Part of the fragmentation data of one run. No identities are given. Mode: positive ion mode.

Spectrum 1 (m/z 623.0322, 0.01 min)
248.981: 6
287.946: 6
290.929: 8
331.953: 10
351.959: 7
373.963: 6
393.969: 16
395.965: 7
413.972: 11
415.972: 12
455.987: 12
457.987: 6
475.995: 16
477.988: 47
540.005: 100
541.015: 11
558.013: 35
623.032: 90

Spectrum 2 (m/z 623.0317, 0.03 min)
269.936: 8
289.943: 7
290.002: 7
290.925: 9
331.956: 9
373.973: 8
393.970: 16
413.976: 13
415.970: 14
455.990: 23
457.981: 10
475.993: 28
477.988: 35
540.005: 100
541.005: 16
558.015: 32
559.019: 12
623.031: 94

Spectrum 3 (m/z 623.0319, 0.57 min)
269.935: 7
289.944: 6
291.938: 10
329.957: 9
333.952: 8
351.959: 8
393.970: 24
395.967: 7
413.973: 23
415.973: 16
455.984: 25
475.994: 29
477.988: 35
540.005: 83
541.012: 10
558.018: 24
602.016: 8
623.030: 100

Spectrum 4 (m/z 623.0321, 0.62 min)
125.987: 6
248.917: 7
289.940: 9
331.955: 8
333.940: 7
351.960: 7
393.971: 17
413.978: 11
415.975: 12
455.989: 21
457.983: 12
475.993: 13
477.989: 44
540.006: 100
541.007: 11
558.019: 20
559.015: 6
623.031: 95

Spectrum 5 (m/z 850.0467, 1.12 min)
157.083: 7
218.163: 9
233.077: 8
369.022: 8
422.743: 9
423.806: 9
443.091: 7
468.992: 9
483.161: 8
514.345: 7
539.148: 8
589.088: 8
589.436: 8
719.780: 7
744.619: 7
807.997: 100
809.002: 24
813.435: 8

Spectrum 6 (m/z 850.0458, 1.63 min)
221.083: 9
233.076: 12
240.861: 6
318.930: 7
396.902: 9
432.873: 7
523.001: 9
530.931: 6
565.958: 6
566.725: 8
642.167: 6
734.559: 7
793.841: 7
808.000: 100
809.003: 17
810.006: 7
818.307: 10
850.056: 10

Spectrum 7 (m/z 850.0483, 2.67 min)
115.036: 14
247.987: 9
306.988: 8
370.999: 9
450.072: 9
484.867: 8
492.862: 11
516.845: 8
619.767: 9
661.901: 8
675.771: 9
808.003: 100
808.072: 21
808.147: 9
808.357: 9
808.998: 20
809.069: 9
826.767: 10

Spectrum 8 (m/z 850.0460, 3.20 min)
102.056: 10
372.091: 14
389.181: 10
399.123: 10
407.187: 30
483.934: 10
522.932: 10
550.497: 10
623.176: 10
631.196: 11
633.325: 13
645.005: 10
671.416: 10
677.208: 10
808.008: 100
808.998: 22
832.256: 11
850.047: 14

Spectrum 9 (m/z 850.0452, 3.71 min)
110.074: 10
133.083: 11
133.974: 8
225.064: 12
244.092: 11
328.965: 11
334.145: 10
376.834: 9
401.035: 8
455.723: 9
543.078: 9
592.605: 11
644.036: 9
700.039: 9
719.757: 8
721.097: 9
807.998: 100
809.000: 26

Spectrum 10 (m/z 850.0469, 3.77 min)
141.100: 10
171.064: 10
226.067: 11
227.072: 10
233.079: 11
267.167: 13
360.193: 10
401.154: 10
414.142: 11
415.190: 10
490.912: 11
537.851: 11
592.934: 12
797.805: 13
808.001: 100
809.019: 18
810.986: 10
848.373: 10

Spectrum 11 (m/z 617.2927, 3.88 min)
130.062: 57
166.019: 33
225.062: 64
229.157: 100
239.120: 48
244.157: 45
246.124: 50
248.917: 36
314.176: 33
334.181: 38
415.965: 37
422.276: 38
455.991: 68
477.990: 66
540.011: 78
540.104: 36
552.037: 36
569.296: 43

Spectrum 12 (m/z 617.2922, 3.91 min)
112.048: 40
181.092: 36
211.041: 40
214.133: 45
215.082: 45
227.100: 40
229.081: 37
230.048: 42
234.151: 39
244.884: 47
255.248: 38
258.076: 43
290.148: 45
322.233: 44
475.994: 38
477.993: 58
515.309: 43
540.004: 100

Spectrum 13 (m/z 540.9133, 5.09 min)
153.002: 19
200.950: 34
210.070: 26
262.038: 11
284.078: 11
352.949: 40
353.023: 11
353.955: 13
354.945: 53
355.950: 17
379.032: 59
380.034: 19
381.028: 100
382.030: 16
424.459: 13
424.483: 16
444.918: 22
540.911: 26

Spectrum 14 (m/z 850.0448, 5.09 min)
225.073: 7
239.779: 8
289.143: 8
299.050: 7
302.086: 8
303.276: 6
311.104: 7
365.293: 6
453.253: 7
523.268: 10
584.915: 9
638.896: 6
690.840: 6
694.874: 6
740.839: 6
807.994: 100
809.002: 20
810.002: 8

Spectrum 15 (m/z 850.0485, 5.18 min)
111.044: 12
131.116: 13
135.003: 13
242.093: 11
242.978: 12
328.165: 11
350.998: 10
411.178: 11
462.911: 10
563.785: 11
565.003: 12
565.542: 11
602.860: 11
637.068: 11
763.226: 13
808.000: 100
809.014: 16
850.045: 12

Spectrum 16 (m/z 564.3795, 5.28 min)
98.995: 19
104.103: 30
133.085: 23
143.089: 28
168.988: 27
203.142: 25
212.006: 27
223.109: 23
252.098: 26
301.105: 22
432.923: 20
443.111: 20
450.034: 21
456.229: 28
483.895: 26
510.991: 20
527.058: 23
564.372: 100

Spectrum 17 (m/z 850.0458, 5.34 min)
233.065: 7
295.038: 8
297.237: 7
299.122: 7
309.865: 8
326.816: 8
335.658: 8
461.996: 9
502.043: 7
526.105: 8
674.955: 10
694.005: 7
717.041: 7
807.995: 100
808.153: 9
808.340: 8
809.008: 16
810.008: 11

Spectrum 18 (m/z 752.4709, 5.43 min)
45.058: 5
112.958: 5
129.053: 5
129.098: 4
130.057: 7
157.028: 4
209.070: 5
225.040: 5
266.150: 100
266.196: 6
267.153: 23
277.046: 5
284.162: 7
286.149: 5
341.092: 4
389.923: 5
509.314: 12
537.086: 4

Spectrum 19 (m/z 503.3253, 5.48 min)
98.981: 8
119.082: 10
135.002: 11
143.093: 9
171.062: 9
172.965: 8
182.022: 9
186.097: 9
210.057: 10
228.997: 8
237.099: 9
244.169: 100
245.171: 56
255.121: 8
260.165: 62
262.172: 9
295.140: 9
399.039: 9

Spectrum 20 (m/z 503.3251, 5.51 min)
56.894: 6
86.865: 5
181.012: 5
186.026: 5
192.094: 5
201.915: 5
210.830: 6
244.169: 100
245.176: 19
246.193: 6
260.079: 5
260.164: 68
261.170: 20
279.125: 5
285.692: 5
330.286: 5
352.180: 5
446.184: 5

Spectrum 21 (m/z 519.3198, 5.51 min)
149.008: 7
159.066: 10
191.005: 6
217.028: 5
244.180: 6
260.165: 100
260.246: 7
260.281: 5
261.166: 24
266.199: 5
267.202: 5
268.983: 5
279.224: 6
282.189: 6
332.932: 6
356.941: 6
390.261: 7
403.164: 5

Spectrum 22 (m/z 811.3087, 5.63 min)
135.113: 6
235.144: 8
259.137: 7
317.802: 6
382.108: 8
409.165: 11
410.167: 10
415.936: 6
425.136: 100
426.137: 32
427.137: 17
458.703: 6
499.214: 6
522.323: 6
607.158: 6
609.948: 6
648.336: 6
672.993: 6

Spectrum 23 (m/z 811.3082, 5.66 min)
80.946: 14
96.921: 11
125.111: 9
142.934: 13
256.963: 11
282.082: 11
349.893: 10
363.343: 9
387.180: 15
409.167: 14
425.134: 100
426.141: 49
450.928: 10
500.089: 10
501.161: 10
505.000: 10
590.980: 12
702.103: 12

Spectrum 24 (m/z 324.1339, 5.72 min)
119.061: 14
138.012: 13
146.055: 14
147.063: 13
148.061: 14
153.056: 14
173.093: 13
188.076: 14
199.089: 14
213.113: 14
221.065: 13
222.080: 13
230.983: 14
238.104: 13
255.156: 14
256.108: 100
257.114: 17
266.173: 13

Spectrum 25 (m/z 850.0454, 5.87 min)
86.094: 15
121.062: 13
173.077: 10
231.131: 10
233.070: 13
373.088: 10
434.910: 11
463.129: 12
536.000: 11
543.940: 11
680.803: 11
701.202: 11
704.011: 10
744.011: 11
776.983: 10
808.002: 100
808.999: 16
813.088: 11

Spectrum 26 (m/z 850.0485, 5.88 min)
156.086: 12
164.915: 11
182.086: 12
187.077: 14
221.083: 12
297.954: 12
307.186: 12
369.129: 12
437.098: 16
454.181: 13
473.925: 11
564.063: 14
618.179: 12
675.998: 12
717.067: 12
807.998: 100
809.005: 34
810.013: 16

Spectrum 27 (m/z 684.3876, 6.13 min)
116.985: 8
123.047: 8
135.898: 10
208.097: 9
211.882: 9
267.801: 9
268.172: 15
270.186: 100
270.246: 9
271.187: 26
272.188: 11
294.192: 8
321.081: 9
437.193: 51
438.195: 24
438.273: 9
511.045: 9
597.947: 8

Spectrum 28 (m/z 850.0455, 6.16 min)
119.085: 5
184.071: 4
281.139: 6
281.165: 5
295.004: 5
295.178: 4
326.145: 5
405.931: 4
415.213: 6
416.214: 5
437.192: 100
437.243: 6
438.199: 19
439.198: 6
557.051: 5
694.094: 5
724.240: 5
808.006: 27

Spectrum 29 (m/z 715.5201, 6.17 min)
84.042: 16
175.132: 20
213.157: 16
219.213: 16
238.083: 15
273.205: 17
309.270: 15
317.253: 14
329.099: 13
407.310: 16
433.055: 15
437.194: 100
437.268: 27
438.191: 30
439.208: 15
467.366: 14
549.061: 13
576.515: 18

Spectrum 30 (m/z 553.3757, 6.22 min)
264.722: 4
270.184: 26
270.233: 9
271.186: 5
272.199: 43
284.201: 100
284.245: 8
285.202: 19
437.193: 5

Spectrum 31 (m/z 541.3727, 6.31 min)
136.072: 6
146.996: 7
187.091: 7
195.065: 6
198.962: 6
240.950: 5
247.164: 6
257.183: 6
270.185: 40
271.187: 12
272.096: 5
272.199: 100
273.203: 6
288.202: 7
324.209: 7
442.501: 7
451.064: 6
480.979: 8

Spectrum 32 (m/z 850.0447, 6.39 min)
151.009: 8
184.079: 10
189.119: 8
228.143: 12
240.968: 10
246.955: 8
266.933: 8
329.221: 8
365.662: 8
410.755: 9
539.946: 8
601.080: 8
677.053: 10
746.990: 8
807.588: 11
808.000: 100
808.230: 9
808.999: 13

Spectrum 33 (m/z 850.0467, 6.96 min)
184.077: 22
301.147: 11
320.225: 12
455.227: 11
485.221: 13
520.230: 9
558.722: 12
569.249: 10
576.925: 9
598.285: 11
615.197: 10
794.008: 11
795.583: 12
808.003: 100
809.004: 19
812.958: 10
847.633: 13
850.055: 16

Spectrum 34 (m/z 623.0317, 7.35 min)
207.979: 9
268.983: 11
285.954: 9
290.929: 8
331.955: 10
351.960: 10
353.952: 8
393.969: 19
413.978: 8
415.974: 16
455.993: 14
475.991: 9
477.987: 27
540.007: 86
541.005: 13
558.017: 21
559.002: 9
623.032: 100

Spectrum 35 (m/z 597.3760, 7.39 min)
155.109: 4
204.090: 5
243.067: 6
264.069: 4
287.142: 4
299.125: 4
300.202: 5
301.141: 20
318.074: 5
319.181: 5
319.224: 100
320.226: 29
321.230: 4
328.114: 4
367.080: 4
595.388: 13

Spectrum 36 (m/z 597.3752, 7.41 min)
79.054: 4
243.069: 4
301.140: 13
302.142: 10
319.222: 100
320.228: 26
321.224: 5
595.379: 7

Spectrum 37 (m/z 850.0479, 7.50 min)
184.071: 24
186.072: 14
221.088: 12
236.102: 12
266.254: 13
443.136: 14
511.206: 12
521.119: 13
535.070: 12
548.069: 14
549.305: 12
551.299: 12
599.949: 12
757.337: 12
807.998: 100
808.152: 12
808.997: 32
809.990: 13

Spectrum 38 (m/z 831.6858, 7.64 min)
74.027: 8
95.047: 9
98.981: 7
120.885: 9
184.073: 100
184.103: 10
185.079: 16
253.276: 7
264.273: 7
265.052: 8
267.274: 8
562.326: 9
609.270: 10
622.030: 9
723.366: 8
810.669: 7
829.394: 7
829.700: 7

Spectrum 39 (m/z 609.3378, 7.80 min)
46.994: 10
107.965: 8
124.119: 8
133.092: 8
177.128: 8
186.013: 7
216.077: 8
255.153: 8
279.125: 9
299.159: 14
309.208: 8
318.195: 8
321.234: 8
367.282: 10
381.207: 8
425.030: 9
453.202: 8
609.338: 100

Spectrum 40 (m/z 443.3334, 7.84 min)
102.092: 10
109.063: 9
159.093: 9
161.092: 9
163.112: 12
167.099: 9
176.970: 10
223.061: 10
283.256: 11
341.317: 14
355.234: 10
370.229: 10
371.186: 9
406.860: 11
421.060: 9
428.232: 10
441.412: 14
443.335: 100

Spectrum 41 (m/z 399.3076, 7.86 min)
103.985: 14
111.117: 13
113.922: 11
115.959: 13
133.078: 14
193.139: 10
253.112: 12
286.176: 11
299.823: 11
311.288: 12
313.207: 15
328.226: 13
329.188: 11
343.228: 11
353.326: 10
383.139: 9
384.252: 11
399.305: 100

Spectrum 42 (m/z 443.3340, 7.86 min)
81.067: 15
102.089: 13
175.044: 10
203.942: 12
207.896: 11
216.124: 12
237.120: 10
279.151: 13
283.262: 14
284.268: 11
292.849: 11
296.292: 11
321.241: 11
341.003: 11
377.258: 14
394.319: 12
440.495: 11
443.333: 100

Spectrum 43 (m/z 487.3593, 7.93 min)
109.096: 12
209.118: 13
215.091: 10
216.101: 13
227.165: 14
241.055: 11
241.095: 10
270.194: 10
295.184: 10
343.217: 10
366.137: 12
372.179: 13
398.491: 10
417.266: 10
422.117: 14
424.690: 14
437.176: 10
487.358: 100

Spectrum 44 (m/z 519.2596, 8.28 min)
109.100: 12
113.055: 11
242.130: 13
242.281: 10
248.121: 15
255.130: 10
260.778: 10
279.201: 11
297.114: 10
308.119: 10
364.176: 16
389.307: 10
389.970: 11
402.234: 16
467.348: 14
507.285: 10
517.371: 10
519.262: 100

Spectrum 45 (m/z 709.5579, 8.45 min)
92.077: 5
184.071: 6
227.870: 7
296.340: 7
311.132: 6
317.114: 5
333.044: 5
351.247: 5
353.265: 100
353.336: 6
354.269: 14
365.110: 5
376.293: 5
378.978: 6
379.280: 73
380.285: 17
465.364: 6
581.191: 5

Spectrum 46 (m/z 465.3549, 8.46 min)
96.917: 10
102.091: 23
112.081: 10
143.086: 12
173.033: 10
186.919: 13
205.199: 11
227.082: 17
228.084: 19
239.234: 10
296.330: 11
311.294: 44
335.210: 10
365.266: 11
368.354: 47
369.352: 14
459.125: 11
465.352: 100

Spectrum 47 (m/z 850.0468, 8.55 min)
130.916: 16
162.951: 12
184.070: 100
187.072: 12
204.083: 15
299.325: 12
355.223: 12
390.005: 13
420.803: 16
546.349: 14
551.500: 14
577.412: 16
675.983: 14
739.198: 14
808.001: 80
808.100: 13
814.364: 13
846.146: 13

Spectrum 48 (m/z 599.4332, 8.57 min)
109.027: 15
125.095: 15
133.836: 14
229.078: 15
233.115: 16
243.090: 14
243.282: 15
299.158: 15
319.192: 21
321.225: 19
337.204: 100
337.262: 21
338.203: 51
355.215: 20
361.231: 14
409.225: 14
505.325: 14
562.506: 14

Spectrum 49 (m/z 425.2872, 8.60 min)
88.116: 8
110.979: 7
115.034: 7
131.086: 8
167.104: 7
170.994: 8
178.119: 7
184.074: 8
202.067: 6
233.115: 7
245.068: 8
254.185: 6
279.198: 6
285.225: 7
311.163: 8
365.110: 7
372.282: 7
425.288: 100

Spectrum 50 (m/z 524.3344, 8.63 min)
98.987: 10
121.097: 9
183.123: 10
184.064: 11
218.275: 9
242.997: 8
251.120: 9
260.156: 8
271.185: 10
274.056: 9
286.178: 15
288.196: 100
289.199: 23
337.200: 9
349.175: 10
363.258: 9
484.258: 9
522.598: 22

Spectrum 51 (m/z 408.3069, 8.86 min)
81.071: 29
120.979: 25
145.098: 27
164.996: 29
170.989: 30
178.118: 46
184.072: 100
185.084: 31
192.135: 26
206.143: 35
219.068: 25
225.045: 26
250.173: 29
264.266: 62
266.180: 31
336.102: 35
345.268: 28
366.354: 33

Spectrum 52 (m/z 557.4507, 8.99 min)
125.002: 11
165.083: 12
166.086: 15
216.098: 19
239.019: 11
264.095: 11
289.149: 12
301.210: 100
302.215: 29
303.216: 12
314.229: 14
318.212: 14
404.338: 12
418.327: 11
445.298: 13
455.117: 12
517.325: 13
536.399: 11

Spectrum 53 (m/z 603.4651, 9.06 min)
97.029: 8
103.097: 7
140.115: 8
225.132: 7
292.027: 7
297.937: 8
321.210: 27
321.245: 10
322.214: 18
323.236: 7
339.220: 100
339.269: 8
340.224: 12
353.206: 7
357.233: 28
358.238: 7
451.291: 7
543.376: 8

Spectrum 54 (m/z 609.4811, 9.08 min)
87.045: 13
123.113: 11
127.059: 14
151.036: 10
178.127: 11
217.140: 10
250.245: 9
260.172: 9
262.254: 12
264.271: 16
300.302: 11
315.188: 15
327.226: 100
328.231: 13
329.243: 12
339.220: 10
417.393: 12
575.470: 11

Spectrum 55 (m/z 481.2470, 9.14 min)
105.068: 11
140.068: 13
146.100: 11
189.072: 11
228.224: 10
235.046: 21
240.052: 12
255.232: 11
275.075: 11
276.084: 10
283.268: 18
317.173: 10
349.142: 12
375.792: 10
399.039: 10
424.296: 10
425.188: 42
481.249: 100

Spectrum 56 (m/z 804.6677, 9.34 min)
92.084: 8
133.085: 8
183.053: 8
184.071: 100
185.078: 18
193.056: 8
413.276: 8
431.030: 9
439.332: 8
546.246: 8
661.621: 10
662.608: 11
664.480: 8
688.761: 8
689.643: 9
759.587: 8
768.274: 8
804.675: 13

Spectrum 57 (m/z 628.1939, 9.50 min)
223.062: 45
224.063: 14
297.081: 43
300.069: 12
301.063: 15
353.250: 13
355.069: 100
356.070: 42
357.066: 19
359.027: 20
371.100: 84
372.106: 28
373.098: 38
429.092: 15
430.086: 17
445.119: 19
446.119: 22
447.120: 17

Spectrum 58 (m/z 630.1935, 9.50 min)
223.062: 33
224.066: 11
225.043: 20
257.221: 9
266.997: 14
283.057: 9
285.009: 16
286.012: 14
299.059: 44
300.063: 12
308.149: 8
355.070: 100
356.069: 32
357.061: 21
359.025: 22
360.028: 10
372.104: 10
533.384: 11

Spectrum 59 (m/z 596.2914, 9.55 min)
109.102: 20
111.115: 22
151.143: 19
215.076: 19
239.105: 21
310.314: 25
310.347: 19
311.309: 31
332.202: 20
342.212: 19
418.819: 18
444.392: 20
497.271: 19
537.312: 18
538.307: 22
591.338: 19
594.416: 32
596.294: 100

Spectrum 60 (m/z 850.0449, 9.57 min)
125.000: 15
184.072: 23
242.289: 17
257.199: 13
277.000: 13
356.059: 15
373.991: 13
405.350: 17
459.346: 14
460.276: 12
506.413: 12
537.309: 17
661.617: 26
685.411: 14
733.077: 13
807.998: 100
809.010: 25
847.543: 18

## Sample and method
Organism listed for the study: Homo sapiens
Mass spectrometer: maXis
Preparation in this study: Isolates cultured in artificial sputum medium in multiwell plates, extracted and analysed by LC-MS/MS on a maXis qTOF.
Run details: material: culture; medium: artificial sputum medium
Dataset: CF Strains ASM Media
